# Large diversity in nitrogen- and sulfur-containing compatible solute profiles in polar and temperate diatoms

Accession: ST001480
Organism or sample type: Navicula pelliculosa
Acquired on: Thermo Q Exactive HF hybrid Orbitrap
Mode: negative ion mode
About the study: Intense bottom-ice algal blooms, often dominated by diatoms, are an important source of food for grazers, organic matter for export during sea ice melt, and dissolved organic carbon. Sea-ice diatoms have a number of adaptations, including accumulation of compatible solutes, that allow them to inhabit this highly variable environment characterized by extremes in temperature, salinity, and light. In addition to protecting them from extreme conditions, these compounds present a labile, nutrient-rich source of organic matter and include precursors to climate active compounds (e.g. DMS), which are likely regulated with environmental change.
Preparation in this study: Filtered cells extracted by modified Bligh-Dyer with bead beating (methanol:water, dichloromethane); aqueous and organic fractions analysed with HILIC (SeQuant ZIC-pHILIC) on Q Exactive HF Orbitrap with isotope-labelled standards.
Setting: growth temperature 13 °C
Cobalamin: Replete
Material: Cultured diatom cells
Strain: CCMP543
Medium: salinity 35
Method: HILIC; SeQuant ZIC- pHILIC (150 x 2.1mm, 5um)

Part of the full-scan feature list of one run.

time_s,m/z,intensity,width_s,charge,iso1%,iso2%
1286,98.035,1.9e5,11,-,-,-
1286,334.897,1.7e5,16,-,-,-
1286,135.030,1.6e5,24,-,-,-
1286,156.041,9.7e4,9,-,-,-
1286,264.900,8.6e4,6,-,-,-
1287,288.887,2.8e5,38,-,-,-
1287,227.502,2.1e5,5,-,-,-
1287,160.062,1.7e5,41,-,-,-
1288,80.964,5.7e5,19,-,-,-
1288,191.093,1.4e5,10,-,-,-
1288,114.935,1.2e5,19,-,-,-
1288,180.958,8.9e4,9,-,-,-
1289,244.906,2.7e5,5,-,-,-
1289,344.854,1.9e5,19,-,-,-
1289,450.818,1.8e5,8,-,-,-
1289,428.827,1.4e5,7,-,-,-
1289,96.969,1.1e5,6,-,-,-
1289,116.958,1.0e5,12,-,-,-
1290,60.869,6.6e5,6,-,-,-
1290,238.889,2.1e5,12,-,-,-
1290,410.825,1.3e5,9,-,-,-
